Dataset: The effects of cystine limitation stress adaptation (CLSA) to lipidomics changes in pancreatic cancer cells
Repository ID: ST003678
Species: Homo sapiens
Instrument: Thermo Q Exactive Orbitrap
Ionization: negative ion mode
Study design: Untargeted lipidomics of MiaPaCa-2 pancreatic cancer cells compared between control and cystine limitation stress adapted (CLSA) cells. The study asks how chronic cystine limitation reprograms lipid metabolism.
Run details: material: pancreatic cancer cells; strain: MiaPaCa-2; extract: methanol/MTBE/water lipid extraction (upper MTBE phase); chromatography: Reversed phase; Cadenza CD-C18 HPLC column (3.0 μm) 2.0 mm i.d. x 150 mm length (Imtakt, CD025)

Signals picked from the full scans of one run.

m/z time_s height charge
426.217 141 1.6e5 -
297.207 141 8.4e4 -
297.171 141 7.4e4 -
174.086 141 6.8e4 -
419.230 144 3.3e5 -
241.181 144 3.3e5 1
453.237 144 1.8e5 -
311.186 144 7.3e4 -
253.181 148 6.1e5 1
243.197 148 2.9e5 -
255.197 148 2.8e5 -
243.160 148 2.7e5 -
225.150 148 2.6e5 -
299.187 148 2.5e5 -
387.287 148 2.4e5 -
261.150 148 1.7e5 -
239.068 148 1.3e5 -
249.150 148 1.1e5 -
277.093 148 1.0e5 -
327.218 148 1.0e5 -
433.141 148 1.0e5 -
165.056 148 8.6e4 -
472.882 148 8.2e4 -
396.252 149 3.5e5 -
208.098 149 2.8e5 -
433.208 149 1.7e5 -
152.979 149 1.6e5 -
313.239 149 1.6e5 -
269.064 149 1.2e5 -
476.877 149 1.0e5 -
445.208 149 1.0e5 -
567.267 149 9.1e4 -
387.203 149 8.9e4 -
379.216 149 8.8e4 -
389.255 149 8.2e4 -
213.150 152 3.6e5 -
481.203 152 2.9e5 1
239.166 152 2.2e5 -
257.212 152 2.0e5 -
477.198 152 1.4e5 -
